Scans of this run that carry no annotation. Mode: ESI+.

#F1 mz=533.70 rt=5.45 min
|mass/charge|relative abundance|
|:---|:---|
|521.148|4|
|504.140|22|
|503.137|66|
|399.111|15|
|382.103|7|
|381.100|30|
|341.069|4|
|301.108|7|
|295.085|4|
|197.012|11|
|164.078|7|
|163.075|65|
|106.037|8|
|105.034|100|

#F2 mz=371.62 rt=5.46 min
|mass/charge|relative abundance|
|:---|:---|
|319.012|2|
|293.031|3|
|237.005|5|
|190.999|3|
|165.081|2|
|164.078|11|
|163.075|39|
|106.037|19|
|105.034|100|

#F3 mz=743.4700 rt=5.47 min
|mass/charge|relative abundance|
|:---|:---|
|685.246|54|
|512.708|55|
|227.126|90|
|189.112|65|
|133.086|100|
|115.882|48|
|109.101|49|

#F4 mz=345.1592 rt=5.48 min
|mass/charge|relative abundance|
|:---|:---|
|165.081|59|
|164.078|83|
|163.075|77|
|107.039|17|
|106.037|60|
|105.034|100|

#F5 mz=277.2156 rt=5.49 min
|mass/charge|relative abundance|
|:---|:---|
|277.216|79|
|197.012|32|
|179.143|72|
|161.132|30|
|151.112|30|
|149.132|38|
|147.117|23|
|135.117|100|
|133.101|29|
|121.101|78|
|119.086|35|
|109.101|28|
|107.086|84|
|105.070|26|

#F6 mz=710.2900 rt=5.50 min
|mass/charge|relative abundance|
|:---|:---|
|368.144|51|
|367.141|93|
|366.139|100|
|365.135|51|
|244.102|4|
|243.099|4|
|163.076|3|
|105.034|3|

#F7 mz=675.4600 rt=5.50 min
|mass/charge|relative abundance|
|:---|:---|
|369.194|31|
|365.135|5|
|351.184|100|
|333.173|23|
|163.075|6|
|105.034|6|

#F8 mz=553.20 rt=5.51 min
|mass/charge|relative abundance|
|:---|:---|
|553.203|100|
|431.167|25|
|373.125|1|
|361.125|1|
|333.094|30|
|233.077|2|

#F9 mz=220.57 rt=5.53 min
|mass/charge|relative abundance|
|:---|:---|
|215.022|7|
|197.012|20|
|179.001|5|
|163.075|24|
|105.034|100|

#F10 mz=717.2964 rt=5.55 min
|mass/charge|relative abundance|
|:---|:---|
|717.296|27|
|609.310|3|
|595.260|13|
|411.171|7|
|393.161|100|
|381.167|28|
|375.150|70|
|303.184|8|
|285.173|7|
|163.075|28|
|105.034|21|

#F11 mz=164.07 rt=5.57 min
|mass/charge|relative abundance|
|:---|:---|
|106.037|100|
|105.034|41|

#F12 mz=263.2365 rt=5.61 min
|mass/charge|relative abundance|
|:---|:---|
|263.236|92|
|245.226|100|
|175.148|20|
|163.148|20|
|161.132|28|
|149.132|23|
|147.117|28|
|135.117|25|
|133.101|32|
|123.117|29|
|121.101|27|
|119.086|23|
|109.101|56|
|107.086|18|

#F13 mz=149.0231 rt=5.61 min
|mass/charge|relative abundance|
|:---|:---|
|149.023|100|
|121.039|2|
|121.029|17|
|111.044|1|
|105.034|14|

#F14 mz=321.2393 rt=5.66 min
|mass/charge|relative abundance|
|:---|:---|
|321.240|55|
|303.230|8|
|293.163|6|
|275.152|100|
|257.168|2|
|257.142|61|
|239.132|3|

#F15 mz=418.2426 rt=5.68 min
|mass/charge|relative abundance|
|:---|:---|
|299.149|2|
|271.081|6|
|243.086|8|
|225.075|8|
|215.018|34|
|197.080|4|
|197.008|3|
|187.023|100|
|169.013|65|
|159.029|47|
|141.018|41|
|123.008|10|

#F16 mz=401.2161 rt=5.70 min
|mass/charge|relative abundance|
|:---|:---|
|243.086|3|
|225.075|4|
|215.018|13|
|197.080|5|
|197.007|3|
|187.023|100|
|169.013|95|
|159.029|70|
|141.018|91|
|123.008|25|

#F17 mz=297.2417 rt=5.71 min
|mass/charge|relative abundance|
|:---|:---|
|297.239|18|
|279.231|37|
|169.122|33|
|149.132|14|
|147.117|16|
|137.132|14|
|135.117|25|
|133.101|14|
|127.112|13|
|125.096|19|
|123.117|41|
|121.101|27|
|109.101|100|
|107.086|21|

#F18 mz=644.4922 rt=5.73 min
|mass/charge|relative abundance|
|:---|:---|
|221.138|2|
|177.112|20|
|169.195|3|
|133.086|100|
|131.070|5|
|117.091|12|
|113.133|4|
|111.117|6|

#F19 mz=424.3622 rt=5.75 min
|mass/charge|relative abundance|
|:---|:---|
|407.336|2|
|401.167|4|
|239.148|25|
|195.122|7|
|177.112|16|
|169.195|3|
|151.096|7|
|133.086|100|
|117.091|3|
|113.133|2|
|111.117|4|

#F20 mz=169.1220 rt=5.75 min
|mass/charge|relative abundance|
|:---|:---|
|169.122|100|
|151.112|7|
|133.101|8|
|127.075|7|
|123.117|4|
|123.081|1|
|113.060|18|
|111.044|1|
|109.101|9|
|107.086|11|
|105.070|5|

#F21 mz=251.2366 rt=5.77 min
|mass/charge|relative abundance|
|:---|:---|
|251.236|49|
|233.226|4|
|183.174|4|
|169.158|100|
|155.143|8|
|151.148|9|
|149.132|4|
|141.127|12|
|139.112|3|
|135.117|13|
|123.117|7|
|121.101|18|
|109.101|38|
|107.086|7|

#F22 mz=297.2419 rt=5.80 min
|mass/charge|relative abundance|
|:---|:---|
|279.231|8|
|261.220|5|
|251.237|22|
|233.227|5|
|183.138|100|
|169.158|24|
|153.127|25|
|149.132|3|
|141.127|5|
|135.117|11|
|123.117|6|
|121.101|13|
|109.101|13|
|107.086|7|

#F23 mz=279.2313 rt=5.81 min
|mass/charge|relative abundance|
|:---|:---|
|279.231|22|
|261.221|15|
|233.226|13|
|153.127|100|
|149.132|18|
|149.096|15|
|137.132|14|
|135.117|68|
|131.086|12|
|123.117|16|
|121.101|47|
|111.081|14|
|109.101|49|
|107.086|53|

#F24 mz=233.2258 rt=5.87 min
|mass/charge|relative abundance|
|:---|:---|
|233.226|76|
|191.179|6|
|177.163|5|
|165.164|6|
|163.148|6|
|151.148|12|
|149.132|29|
|137.132|9|
|135.117|97|
|123.117|7|
|121.101|100|
|109.101|19|
|107.086|24|

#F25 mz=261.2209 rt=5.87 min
|mass/charge|relative abundance|
|:---|:---|
|261.221|100|
|243.210|67|
|233.226|15|
|173.132|12|
|163.148|11|
|161.132|15|
|159.117|12|
|149.132|19|
|147.117|15|
|145.101|12|
|135.117|30|
|121.101|27|
|109.101|15|
|107.086|15|

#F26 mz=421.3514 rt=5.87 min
|mass/charge|relative abundance|
|:---|:---|
|239.148|10|
|195.123|5|
|180.990|6|
|177.112|12|
|163.051|2|
|151.096|5|
|133.086|100|
|125.132|2|
|117.091|2|
|113.133|3|
|111.117|6|

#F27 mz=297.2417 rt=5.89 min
|mass/charge|relative abundance|
|:---|:---|
|261.220|21|
|243.211|21|
|233.226|68|
|167.143|40|
|163.148|10|
|159.116|10|
|151.148|20|
|149.132|42|
|137.132|17|
|135.117|74|
|123.117|16|
|121.101|100|
|109.101|32|
|107.086|60|

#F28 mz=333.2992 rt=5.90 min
|mass/charge|relative abundance|
|:---|:---|
|221.002|2|
|166.129|2|
|151.096|100|
|150.063|2|
|133.086|72|
|113.133|4|
|111.117|4|
|107.071|11|

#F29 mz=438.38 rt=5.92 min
|mass/charge|relative abundance|
|:---|:---|
|421.352|3|
|239.148|26|
|195.122|7|
|177.112|16|
|151.096|8|
|133.086|100|
|125.132|2|
|113.133|3|
|111.117|5|

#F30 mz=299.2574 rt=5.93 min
|mass/charge|relative abundance|
|:---|:---|
|263.237|28|
|245.226|28|
|175.148|25|
|163.148|30|
|161.132|28|
|149.132|36|
|147.117|29|
|137.132|32|
|135.117|26|
|133.101|33|
|123.117|59|
|121.101|34|
|111.117|58|
|109.101|100|

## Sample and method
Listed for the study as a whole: Homo sapiens, Felis catus
Mass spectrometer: qExactive
Method: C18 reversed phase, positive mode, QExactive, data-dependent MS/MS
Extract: 70% methanol swab extract
Dataset: Fermentation Festival Samples GNPS
Keywords: Fermentation
MassIVE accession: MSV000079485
